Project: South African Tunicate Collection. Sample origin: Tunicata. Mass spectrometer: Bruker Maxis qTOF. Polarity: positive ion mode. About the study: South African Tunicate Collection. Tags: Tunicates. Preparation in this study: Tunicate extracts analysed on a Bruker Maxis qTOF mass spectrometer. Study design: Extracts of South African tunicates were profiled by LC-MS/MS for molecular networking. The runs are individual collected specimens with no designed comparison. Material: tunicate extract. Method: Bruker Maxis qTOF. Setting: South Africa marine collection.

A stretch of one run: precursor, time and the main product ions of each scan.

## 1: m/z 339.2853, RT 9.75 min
```
111.0805(4)
189.1575(4)
200.1290(4)
265.2517(4)
293.1742(5)
299.2347(5)
301.2490(5)
314.0641(3)
319.3097(4)
321.3124(2)
337.1067(33)
337.2018(6)
339.2886(100)
```

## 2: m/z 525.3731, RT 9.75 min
```
154.0862(8)
265.2513(6)
273.2169(5)
299.2354(9)
301.1378(7)
329.1561(6)
404.2331(8)
512.3165(8)
523.2224(5)
523.2880(7)
525.3741(100)
```

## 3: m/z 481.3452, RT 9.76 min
```
223.0856(7)
227.0740(7)
227.2414(9)
259.1951(5)
339.2862(7)
371.4231(8)
436.3294(9)
479.3310(17)
479.4413(8)
481.3520(100)
```

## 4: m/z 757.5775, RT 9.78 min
```
168.0800(7)
169.1251(5)
184.0741(100)
332.1878(5)
333.1745(8)
395.3095(6)
449.2818(6)
480.3142(7)
573.5096(4)
577.5451(4)
596.4833(4)
613.5664(5)
722.5808(4)
740.0508(6)
740.5430(3)
755.4055(7)
755.4778(5)
757.5769(16)
```

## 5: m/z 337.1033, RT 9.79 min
```
140.1068(7)
181.1650(6)
252.2350(7)
263.2352(5)
293.1705(5)
319.2639(5)
335.1398(5)
335.1784(24)
335.2255(5)
337.1052(100)
```

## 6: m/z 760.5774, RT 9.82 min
```
81.9766(2)
104.1079(3)
124.9993(3)
168.0791(14)
184.0740(100)
185.0745(4)
193.1620(2)
339.2882(3)
380.3211(3)
466.2923(2)
561.5204(3)
577.5251(4)
578.5740(2)
756.5544(3)
757.5765(3)
758.5145(5)
758.5772(4)
760.5809(8)
```

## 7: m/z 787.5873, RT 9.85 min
```
104.1022(5)
125.0006(8)
162.0946(6)
168.0780(10)
184.0403(6)
184.0741(100)
333.1668(8)
361.2691(6)
366.2620(5)
481.3012(7)
603.5368(7)
605.5408(7)
657.4943(6)
752.5595(7)
784.5543(8)
784.6353(8)
785.5657(8)
787.5888(27)
```

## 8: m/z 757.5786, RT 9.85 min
```
120.9644(8)
168.0766(5)
175.1444(6)
184.0741(100)
185.0740(5)
195.0005(5)
196.0808(5)
333.1668(5)
350.2310(5)
385.2371(5)
399.2633(4)
407.3570(6)
480.3060(4)
613.5005(4)
621.4510(4)
636.3206(7)
754.4501(7)
757.5858(8)
```

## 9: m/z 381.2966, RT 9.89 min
```
124.9958(3)
168.0744(3)
184.0723(12)
284.2905(3)
345.8301(3)
362.3781(5)
363.3214(3)
374.3060(3)
379.2068(4)
379.2888(5)
381.2970(100)
```

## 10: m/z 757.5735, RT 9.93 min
```
124.9977(5)
168.0788(6)
173.0946(5)
184.0728(100)
185.0763(10)
187.1516(4)
191.0476(5)
310.3772(6)
311.2608(5)
339.2886(6)
397.2327(6)
431.3062(4)
467.3216(4)
481.2959(4)
495.3296(5)
680.4657(6)
717.4150(6)
755.4306(4)
```

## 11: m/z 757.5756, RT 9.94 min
```
125.0003(12)
146.9805(6)
161.0984(5)
166.0660(7)
170.0519(5)
184.0737(100)
185.0751(11)
196.0723(5)
240.1838(7)
293.2827(6)
324.2890(5)
363.3519(5)
395.2928(5)
453.3083(5)
491.3187(5)
577.5248(5)
677.9364(5)
725.5134(6)
```

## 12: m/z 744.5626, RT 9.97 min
```
168.0758(8)
184.0732(100)
185.0776(9)
286.1774(9)
327.2255(10)
381.2985(10)
386.2366(16)
463.2343(6)
465.3171(6)
538.5187(6)
563.5306(8)
600.4744(6)
650.0748(7)
740.5895(10)
741.5948(6)
742.5132(7)
742.5702(10)
744.5638(15)
```

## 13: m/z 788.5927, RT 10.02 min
```
124.9987(7)
146.9803(6)
181.1593(5)
183.8380(4)
184.0740(100)
185.0768(5)
188.1533(4)
238.1264(5)
300.2879(4)
481.3328(5)
593.5341(5)
604.5325(7)
728.5144(7)
739.5416(6)
770.5662(5)
785.4999(7)
786.6007(10)
788.5990(11)
```

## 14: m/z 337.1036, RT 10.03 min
```
109.1102(6)
121.1021(4)
135.1172(6)
137.0794(9)
139.0728(5)
148.1475(6)
150.1318(5)
255.2063(5)
293.1777(7)
294.1778(4)
320.2986(7)
326.8082(5)
335.1821(4)
335.2871(8)
335.3305(5)
337.1052(100)
```

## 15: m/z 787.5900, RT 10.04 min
```
125.0001(12)
146.9824(16)
184.0736(100)
185.0738(9)
294.2440(8)
361.2690(10)
392.2953(6)
576.5021(9)
602.5489(7)
604.5300(19)
605.5179(10)
605.5911(9)
628.5964(7)
770.5712(6)
771.4746(7)
784.5844(8)
785.6067(8)
787.5913(16)
```

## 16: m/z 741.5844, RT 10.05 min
```
184.0731(100)
276.2357(8)
333.1634(11)
346.2077(7)
381.2899(12)
423.1699(8)
561.4692(7)
562.4841(15)
563.4869(8)
563.5333(8)
579.8289(7)
682.5063(8)
698.9289(8)
738.4696(11)
738.5251(10)
739.3679(8)
739.5260(10)
741.5944(14)
```

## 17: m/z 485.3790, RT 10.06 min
```
127.0768(10)
245.1914(8)
259.1579(8)
466.4631(7)
467.3893(8)
482.3246(7)
483.3077(15)
483.3506(6)
485.3815(100)
```

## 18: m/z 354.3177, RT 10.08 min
```
99.0642(6)
101.0435(8)
111.0628(9)
113.0818(11)
131.0852(11)
147.0868(13)
151.1008(8)
295.2817(14)
313.2895(31)
313.3366(8)
314.2971(23)
318.1375(6)
331.3030(100)
332.3051(31)
333.2983(8)
349.3143(14)
352.3181(8)
354.3202(35)
```

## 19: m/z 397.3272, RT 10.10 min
```
154.0661(7)
156.1020(7)
177.0858(6)
177.1664(8)
184.0737(16)
395.2823(6)
397.3290(100)
```

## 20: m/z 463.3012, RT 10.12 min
```
133.0820(8)
325.2703(6)
425.3682(5)
461.3767(6)
463.3024(100)
```

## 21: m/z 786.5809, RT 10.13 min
```
168.0791(11)
179.1423(7)
184.0737(100)
185.0778(6)
225.1173(6)
463.2996(6)
503.2982(7)
576.5016(10)
604.5271(16)
605.5307(6)
606.5025(9)
726.5381(7)
738.5525(6)
768.5705(12)
782.5861(16)
783.5983(11)
783.6417(7)
784.5824(15)
```

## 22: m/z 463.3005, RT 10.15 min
```
110.0626(3)
144.1492(5)
215.1689(5)
325.2834(4)
351.1768(7)
460.3530(4)
461.2346(5)
461.2802(4)
461.4359(3)
463.3026(100)
```

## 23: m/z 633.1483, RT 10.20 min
```
107.0853(9)
162.0998(10)
223.0689(22)
248.1295(7)
266.1372(7)
267.9986(10)
281.0520(10)
283.0540(12)
302.0568(12)
355.0699(9)
356.0739(8)
357.0689(9)
372.1010(10)
447.1188(7)
524.3643(8)
630.3172(7)
631.4097(16)
633.1506(100)
```

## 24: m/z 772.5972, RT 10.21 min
```
168.0820(16)
184.0734(100)
185.0788(17)
186.0769(11)
335.2249(8)
338.1147(8)
339.2932(5)
363.0721(8)
371.1044(8)
385.2799(6)
518.8410(8)
589.5497(12)
591.5581(12)
752.5825(7)
768.6070(15)
769.4901(8)
770.6039(8)
772.5953(10)
```

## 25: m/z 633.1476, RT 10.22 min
```
189.0930(8)
224.0765(8)
227.0399(11)
285.0104(9)
297.0827(9)
299.0795(12)
300.0576(10)
357.0662(9)
359.0928(11)
372.1080(15)
373.0977(9)
425.2885(9)
447.1201(10)
629.3993(9)
630.2703(9)
631.3393(8)
631.4164(9)
633.1499(100)
```

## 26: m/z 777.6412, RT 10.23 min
```
55.9653(6)
124.9984(9)
125.0629(7)
155.1419(7)
168.0801(26)
169.0777(6)
184.0740(100)
283.1277(6)
333.1575(7)
339.2937(8)
589.5363(8)
591.5453(12)
593.5762(7)
600.4676(8)
612.4240(7)
774.5681(8)
774.6335(6)
777.6456(29)
```

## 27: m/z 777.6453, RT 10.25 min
```
109.0958(6)
146.9832(5)
150.0711(9)
168.0783(47)
184.0734(100)
225.1635(6)
379.2470(4)
413.2793(5)
485.2813(6)
490.3488(4)
577.5143(6)
589.5639(6)
591.5662(7)
637.5195(8)
774.5853(6)
775.4269(6)
775.5261(8)
777.6426(26)
```

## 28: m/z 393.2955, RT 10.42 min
```
149.0253(29)
150.0288(6)
167.0372(3)
184.0812(2)
279.1592(4)
281.1700(2)
308.1808(4)
391.2736(5)
393.2982(100)
```

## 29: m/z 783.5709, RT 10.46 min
```
168.0789(2)
184.0739(24)
185.0790(2)
189.0170(2)
301.1437(7)
391.2823(4)
393.2986(100)
394.3014(34)
395.3044(3)
413.2665(54)
414.2694(18)
415.2704(3)
605.5457(2)
779.5400(2)
779.6352(2)
780.5699(2)
781.5293(2)
783.5682(3)
```

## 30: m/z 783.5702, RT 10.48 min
```
171.0089(3)
184.0741(37)
185.0788(3)
279.1573(4)
301.1429(9)
302.1447(4)
361.2752(4)
391.2814(49)
392.2858(12)
393.2974(68)
394.3029(23)
395.3082(5)
413.2655(100)
414.2670(28)
415.2718(11)
780.5540(2)
781.5441(3)
783.5710(5)
```
